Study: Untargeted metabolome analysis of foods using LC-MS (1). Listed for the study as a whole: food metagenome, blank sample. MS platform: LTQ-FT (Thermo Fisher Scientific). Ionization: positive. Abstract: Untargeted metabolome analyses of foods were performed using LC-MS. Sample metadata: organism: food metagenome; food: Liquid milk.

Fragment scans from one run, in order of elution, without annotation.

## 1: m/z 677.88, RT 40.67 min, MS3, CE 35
strong (>30%): 627.174 638.983 644.939
medium (5-30%): 509.032 599.340 606.732 618.348 622.221 628.226 667.467
weak (<5%): 237.287 241.636 438.259 486.798 565.969 567.444 594.420 595.097 600.671 634.024 635.263 665.950

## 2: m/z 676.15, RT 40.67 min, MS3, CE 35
strong (>30%): 627.160
medium (5-30%): 509.131 521.186 543.566 557.818 558.434 592.550 601.545 609.127 617.917 618.545 643.414 666.886 667.656
weak (<5%): 487.128 494.867 517.905 553.122 610.721 619.941 644.308 658.222

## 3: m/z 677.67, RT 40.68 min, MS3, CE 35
strong (>30%): 627.078 628.119 638.793 645.053
medium (5-30%): 226.096 387.003 549.488 552.265 567.513 600.401 601.987 606.607 607.490 618.126 622.833 634.130 639.447 645.778 665.849 667.176 667.920
weak (<5%): 599.166

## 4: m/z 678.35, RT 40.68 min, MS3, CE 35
strong (>30%): 606.790 627.306 628.101 639.201 645.122
medium (5-30%): 339.156 556.952 566.139 567.225 589.961 595.436 599.353 600.417 601.453 618.015 618.731 628.834 634.716 640.001 665.909 667.140 667.974

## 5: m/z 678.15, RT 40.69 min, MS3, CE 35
strong (>30%): 627.187 645.286
medium (5-30%): 374.054 468.230 487.616 512.812 521.537 567.448 590.300 599.103 600.225 606.721 618.445 628.013 628.620 634.597 638.969 644.574 652.543 658.585 667.383 668.598

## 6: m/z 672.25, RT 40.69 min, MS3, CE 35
strong (>30%): 609.043 618.061 628.193 639.113 639.855
medium (5-30%): 420.244 433.820 439.841 468.333 512.295 512.937 543.826 592.900 593.506 600.041 600.903 618.870 627.434 630.621 653.061 658.666 660.947

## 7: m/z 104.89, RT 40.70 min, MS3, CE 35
strong (>30%): 77.070 94.890

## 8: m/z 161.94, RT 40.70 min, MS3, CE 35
strong (>30%): 133.891
weak (<5%): 104.947

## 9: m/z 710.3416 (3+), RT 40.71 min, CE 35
strong (>30%): 677.992
medium (5-30%): 627.104 639.438 645.130 671.975 675.841 676.677 837.675 958.573 1931.359 1970.525 1976.022
weak (<5%): 628.103 631.959 666.390 680.351 779.584 781.921 902.913 903.727 1940.536 1994.438

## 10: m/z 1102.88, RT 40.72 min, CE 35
strong (>30%): 1033.239 1061.223 1079.160 1086.423
medium (5-30%): 940.522 945.752 994.861 1000.962 1001.656 1004.370 1037.254 1048.974 1050.317 1055.274 1061.919 1068.471 1069.984 1071.939 1080.088 1080.871 1083.817 1087.432

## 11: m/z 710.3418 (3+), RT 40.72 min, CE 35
strong (>30%): 677.864
medium (5-30%): 627.118 639.078 645.036 661.033 671.974 675.862 676.612 782.095 837.661 903.300 958.833
weak (<5%): 606.674 631.865 667.206 680.453 725.407 779.501 797.784 947.401 1913.939 1989.659

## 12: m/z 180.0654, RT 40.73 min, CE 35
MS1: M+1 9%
strong (>30%): 104.910 161.952
medium (5-30%): 151.763
weak (<5%): 133.869

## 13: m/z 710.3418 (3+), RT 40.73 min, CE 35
strong (>30%): 677.662 678.312
medium (5-30%): 627.135 628.109 631.980 639.344 645.050 661.000 667.077 671.738 672.374 676.119 779.377 782.029 837.486 903.240 959.394 1972.777 1976.660 1979.474 1980.687 1996.924

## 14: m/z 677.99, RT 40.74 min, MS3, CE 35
strong (>30%): 627.102 645.000
medium (5-30%): 566.301 581.177 589.324 599.056 600.615 606.666 617.875 634.314 639.089 639.774 665.913 666.770 667.807
weak (<5%): 226.179 468.484 552.377 612.029 612.748 627.939 628.905

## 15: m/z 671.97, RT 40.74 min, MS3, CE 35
strong (>30%): 600.917 618.592 638.963
medium (5-30%): 324.218 339.142 378.743 522.571 553.475 581.414 609.704 617.877 628.731 633.126 639.704 640.988
weak (<5%): 481.601 512.309 520.566 567.646 622.413

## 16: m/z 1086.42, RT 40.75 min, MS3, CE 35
strong (>30%): 764.494 805.651 834.829 945.732 975.526 1007.002 1019.382 1028.802 1050.582 1051.421 1061.524 1068.156 1070.607
medium (5-30%): 360.496 470.045 855.593 863.965 901.240 935.104 947.138 1021.026 1066.860

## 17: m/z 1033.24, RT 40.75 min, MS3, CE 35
strong (>30%): 1008.906
medium (5-30%): 413.182 608.446 773.536 1005.581
weak (<5%): 824.495

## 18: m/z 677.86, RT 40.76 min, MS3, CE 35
strong (>30%): 644.926
medium (5-30%): 566.463 599.342 606.684 612.667 618.435 626.842 627.676 628.519 638.951 665.938 667.766
weak (<5%): 225.842 339.099 468.103 486.984 510.021 558.628 569.374 639.608 648.427 652.511

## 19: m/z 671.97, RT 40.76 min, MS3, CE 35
strong (>30%): 618.258 638.985
medium (5-30%): 226.185 339.381 378.017 581.569 582.573 600.549 606.999 628.367 632.903 633.737 656.375 658.625 660.034
weak (<5%): 411.005 469.364 550.371 594.847 624.315 643.340 645.230

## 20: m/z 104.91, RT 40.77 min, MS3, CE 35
strong (>30%): 76.887
medium (5-30%): 94.951

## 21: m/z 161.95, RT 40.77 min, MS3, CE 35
strong (>30%): 133.860
weak (<5%): 104.941

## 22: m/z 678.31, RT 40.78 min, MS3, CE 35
strong (>30%): 627.252 628.111 645.169
medium (5-30%): 325.529 451.304 460.298 467.744 521.841 557.107 558.342 565.874 567.463 599.215 606.789 617.837 618.860 633.493 639.300 666.446 667.565 668.359
weak (<5%): 564.465

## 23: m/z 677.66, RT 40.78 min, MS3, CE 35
strong (>30%): 626.922 627.735 644.844
medium (5-30%): 225.696 424.421 521.562 567.639 570.600 599.579 600.640 606.549 618.264 619.542 638.667 645.533 666.524 667.367 668.253
weak (<5%): 410.371 450.578 468.268 548.310

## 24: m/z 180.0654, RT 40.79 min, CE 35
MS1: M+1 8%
strong (>30%): 104.875 161.942
medium (5-30%): 133.881 151.705

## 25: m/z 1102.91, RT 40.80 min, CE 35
strong (>30%): 1033.264 1061.394 1079.234 1083.545 1086.519
medium (5-30%): 877.134 940.306 994.620 1001.074 1008.634 1019.340 1029.008 1036.827 1051.501 1054.147 1054.918 1056.788 1067.300 1068.444 1069.382 1072.026 1080.880

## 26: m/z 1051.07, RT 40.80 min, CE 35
strong (>30%): 1018.400 1034.792
medium (5-30%): 1002.000 1020.063 1021.456 1031.793
weak (<5%): 810.048 811.027 877.096 994.928 998.655 1004.990 1008.722 1012.734 1014.936 1015.902 1022.365 1023.421 1024.617 1034.151 1036.409 1039.629

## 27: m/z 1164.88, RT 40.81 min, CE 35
strong (>30%): 1148.312
medium (5-30%): 953.091 974.112 1013.076 1073.727 1105.389 1106.085 1108.083 1110.009 1126.113 1127.433 1128.127 1129.241 1130.502 1132.175 1134.076 1139.774 1141.617 1143.040 1144.813 1145.485 1151.790

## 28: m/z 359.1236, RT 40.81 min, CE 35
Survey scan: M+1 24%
strong (>30%): 180.095
medium (5-30%): 341.252
weak (<5%): 104.891 161.896 253.118 285.118 295.104 309.943 323.215 342.186

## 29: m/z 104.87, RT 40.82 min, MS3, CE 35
strong (>30%): 76.992

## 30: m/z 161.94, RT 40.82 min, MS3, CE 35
strong (>30%): 133.824
weak (<5%): 104.907

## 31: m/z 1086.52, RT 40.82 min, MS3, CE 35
strong (>30%): 574.166 946.363 981.225 994.477 1022.718 1037.002 1054.855 1058.660 1060.010 1063.278 1068.510 1070.065
medium (5-30%): 903.105 913.575 977.577 1019.774

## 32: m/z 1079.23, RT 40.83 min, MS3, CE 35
strong (>30%): 965.927 1025.918 1030.611 1054.331
medium (5-30%): 567.127 856.737 1037.263 1055.249 1056.299

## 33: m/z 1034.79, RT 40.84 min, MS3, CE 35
strong (>30%): 1002.180 1018.346
medium (5-30%): 810.544 999.624 1001.568 1005.058 1014.426 1015.294 1019.189 1021.642
weak (<5%): 710.584 746.069 867.495 899.958 966.019 974.425 988.616 996.980 1002.927 1006.245 1009.185 1020.209

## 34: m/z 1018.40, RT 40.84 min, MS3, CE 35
strong (>30%): 1002.068
medium (5-30%): 754.101 810.531 940.637 961.125 975.073 1003.600
weak (<5%): 383.428 424.357 580.997 593.590 746.805 757.607 826.628 934.607 1002.812 1004.689 1006.414

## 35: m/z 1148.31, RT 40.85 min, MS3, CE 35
strong (>30%): 671.389 986.141 1012.940 1017.357 1037.612 1041.561 1048.845 1073.651 1083.225 1105.617 1115.785 1126.546 1127.465 1131.825
medium (5-30%): 829.606 856.176 990.158 1011.401 1059.136 1091.568 1107.606 1134.817

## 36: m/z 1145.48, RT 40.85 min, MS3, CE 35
strong (>30%): 1013.337 1037.014 1082.906 1101.913 1134.799
medium (5-30%): 354.719 922.357 1139.310

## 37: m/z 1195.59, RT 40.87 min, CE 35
strong (>30%): 1071.267 1098.323 1146.811
medium (5-30%): 1082.086 1099.071 1130.412
weak (<5%): 1037.552 1054.875 1068.418 1072.391 1099.740 1100.480 1101.331 1103.550 1116.706 1119.824 1143.931 1147.634

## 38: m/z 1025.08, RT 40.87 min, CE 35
strong (>30%): 889.380 956.856 983.226 1008.321
medium (5-30%): 905.614 916.658 918.520 941.812 949.403 950.786 968.460 969.316 972.113 974.453 977.518 981.127 984.084 991.737 993.382 996.015 1001.828 1004.259

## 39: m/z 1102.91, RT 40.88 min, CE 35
strong (>30%): 1033.260 1061.373 1079.188 1080.719 1086.482
medium (5-30%): 915.957 940.352 969.232 994.848 1000.992 1036.807 1054.568 1055.418 1056.985 1062.028 1064.531 1066.894 1068.396 1070.238 1071.336 1074.802 1083.604

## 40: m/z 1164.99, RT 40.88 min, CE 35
strong (>30%): 1106.094 1148.352
medium (5-30%): 974.144 1013.077 1034.895 1041.512 1074.437 1081.867 1090.014 1108.932 1117.193 1127.757 1130.185 1131.650 1132.276 1134.050 1134.778 1140.818 1142.137 1142.876 1145.435 1151.813

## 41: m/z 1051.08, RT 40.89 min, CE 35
strong (>30%): 1018.319 1034.623
medium (5-30%): 1021.105 1035.505
weak (<5%): 710.464 929.316 929.948 955.025 964.961 974.500 996.749 999.370 1001.886 1004.712 1005.433 1008.481 1014.617 1019.988 1023.468 1031.435 1036.498 1037.783

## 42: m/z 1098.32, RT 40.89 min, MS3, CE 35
strong (>30%): 1021.052 1037.452 1071.288
medium (5-30%): 710.393 1048.271 1052.007 1054.967 1082.021 1083.399
weak (<5%): 809.960 920.876 939.236 1018.921 1019.713 1030.274 1038.575 1043.478 1061.891 1072.530 1073.926 1082.786 1086.000

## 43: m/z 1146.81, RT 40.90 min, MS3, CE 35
strong (>30%): 1071.146 1098.251
medium (5-30%): 839.859 1034.424 1037.090 1072.145 1099.034 1099.971 1111.361 1127.532 1130.550
weak (<5%): 454.578 574.137 810.009 1042.346 1066.111 1072.835 1073.684 1104.905 1112.343 1120.681 1131.586

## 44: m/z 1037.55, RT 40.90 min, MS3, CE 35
strong (>30%): 1004.886 1018.059 1021.194
medium (5-30%): 592.616 746.516 765.739 781.261 810.261 811.166 962.846 983.288 1000.133 1002.020 1002.752 1007.858 1009.065 1023.577
weak (<5%): 512.507 753.439 939.649 1024.506 1025.915

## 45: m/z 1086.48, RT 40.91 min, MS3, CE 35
strong (>30%): 680.426 838.511 1033.766 1052.661 1054.960 1057.463 1059.192 1061.705 1067.727 1070.621
medium (5-30%): 438.402 562.860 791.073 868.508 892.384 1021.324

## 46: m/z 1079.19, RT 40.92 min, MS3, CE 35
strong (>30%): 1025.704 1050.435 1054.773
medium (5-30%): 307.379 671.172 779.696 846.831 898.792 909.046 959.503 1007.162 1048.386
weak (<5%): 425.394 666.265 851.770 874.762 1056.836

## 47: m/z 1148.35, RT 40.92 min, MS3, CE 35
strong (>30%): 1013.014 1048.880 1080.854 1083.410 1108.164 1115.927 1132.156 1134.293
medium (5-30%): 746.669 881.696 966.359 1001.145 1010.974 1017.254 1029.335 1050.707 1077.259 1100.424 1110.016 1111.909 1123.167 1127.213

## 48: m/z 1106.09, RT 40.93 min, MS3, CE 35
strong (>30%): 391.398 712.556 944.341 1000.240 1066.034 1081.993
medium (5-30%): 366.274 578.851 1049.968

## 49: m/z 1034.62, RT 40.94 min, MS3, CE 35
strong (>30%): 1018.239
medium (5-30%): 589.451 811.080 963.898 1002.041 1007.696 1014.351 1015.363 1020.218 1021.816
weak (<5%): 452.132 710.260 746.294 817.218 869.762 921.227 966.242 974.163 978.874 1002.754 1016.871 1019.009

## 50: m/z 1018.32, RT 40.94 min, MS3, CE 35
strong (>30%): 1001.868 1002.537
medium (5-30%): 917.305 966.246
weak (<5%): 335.306 579.099 581.448 713.042 767.660 835.092 885.488 924.351 965.398

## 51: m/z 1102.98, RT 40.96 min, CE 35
strong (>30%): 940.385 1033.238 1061.375 1068.417 1079.056 1086.436
medium (5-30%): 863.860 995.353 1000.984 1029.176 1037.153 1049.898 1054.569 1057.173 1067.067 1070.242 1071.345 1071.985 1079.739 1082.898 1083.714 1087.122

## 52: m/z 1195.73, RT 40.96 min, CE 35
strong (>30%): 1071.356 1098.394 1146.836
medium (5-30%): 1119.893 1130.610 1143.864
weak (<5%): 1037.416 1055.138 1065.655 1068.890 1072.031 1082.216 1094.880 1099.821 1100.611 1103.866 1106.535 1114.013 1116.473 1127.586 1147.817 1151.112

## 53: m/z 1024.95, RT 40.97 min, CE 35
strong (>30%): 889.438 918.491 941.682 969.213 983.283 987.019
medium (5-30%): 591.111 847.093 876.751 890.300 933.922 937.951 938.739 946.170 953.340 956.797 960.125 972.314 974.204 995.726 1007.694 1010.317

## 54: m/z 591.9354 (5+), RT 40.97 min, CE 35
strong (>30%): 697.104 703.171 1938.486 1978.199
medium (5-30%): 376.231 411.896 425.914 523.170 527.805 673.015 687.022 693.320 697.769 704.015 707.993 729.713 736.209 774.310 894.898 908.960 980.885 1953.077

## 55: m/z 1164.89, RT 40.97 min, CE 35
strong (>30%): 1132.095 1145.476 1148.180 1148.804
medium (5-30%): 953.270 1013.122 1034.823 1037.407 1081.670 1105.538 1106.187 1109.877 1112.443 1116.819 1127.751 1129.000 1129.899 1134.529 1135.249 1142.850 1151.414 1152.212

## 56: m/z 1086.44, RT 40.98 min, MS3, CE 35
strong (>30%): 945.664 1009.982 1028.982 1030.306 1070.420
medium (5-30%): 537.357 609.294 819.688 847.190 864.162 947.063 994.792 1009.026 1011.472 1016.799 1019.115 1020.223 1037.023 1040.342 1055.239 1061.400 1067.445

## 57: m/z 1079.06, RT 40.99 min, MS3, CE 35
strong (>30%): 994.325 1050.182 1054.661
medium (5-30%): 470.422 635.422 966.379 1030.291 1032.109
weak (<5%): 524.905 1063.925

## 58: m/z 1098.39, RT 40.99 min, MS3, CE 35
strong (>30%): 1037.709 1055.046 1071.386 1082.089
medium (5-30%): 754.577 1020.898 1021.526 1045.526 1056.725 1066.974 1068.683
weak (<5%): 650.709 710.444 916.107 945.986 994.312 1009.639 1026.366 1062.709 1072.151 1073.213 1082.860

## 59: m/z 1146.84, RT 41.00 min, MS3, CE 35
strong (>30%): 1055.016 1071.073 1098.184
medium (5-30%): 1037.706 1038.475 1071.805 1103.615 1116.715 1119.523
weak (<5%): 703.087 751.618 1081.772

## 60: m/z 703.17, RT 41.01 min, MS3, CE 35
strong (>30%): 353.005 441.604 471.571 540.888 563.003 591.039 601.904 605.942 613.414 657.619 660.159 660.946 669.640 689.309 690.763 691.688 692.346
medium (5-30%): 242.500 449.904 605.037 654.960 682.730

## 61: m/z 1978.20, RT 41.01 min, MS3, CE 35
strong (>30%): 1971.354
medium (5-30%): 1842.354 1903.743 1907.083 1918.427 1927.076 1965.890
weak (<5%): 1882.398 1892.663 1901.090 1907.927 1923.486 1938.501 1943.490 1946.286 1947.167 1956.695 1957.380 1960.647 1964.136 1972.291 1974.896

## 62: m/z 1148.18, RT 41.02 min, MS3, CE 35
strong (>30%): 1005.486 1084.801 1105.821 1129.070
medium (5-30%): 488.277 658.158 857.112 1022.478 1095.876 1100.051
weak (<5%): 666.741

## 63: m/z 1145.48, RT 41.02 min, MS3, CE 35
strong (>30%): 904.542 1130.232
medium (5-30%): 418.062 690.094 728.392 1129.383
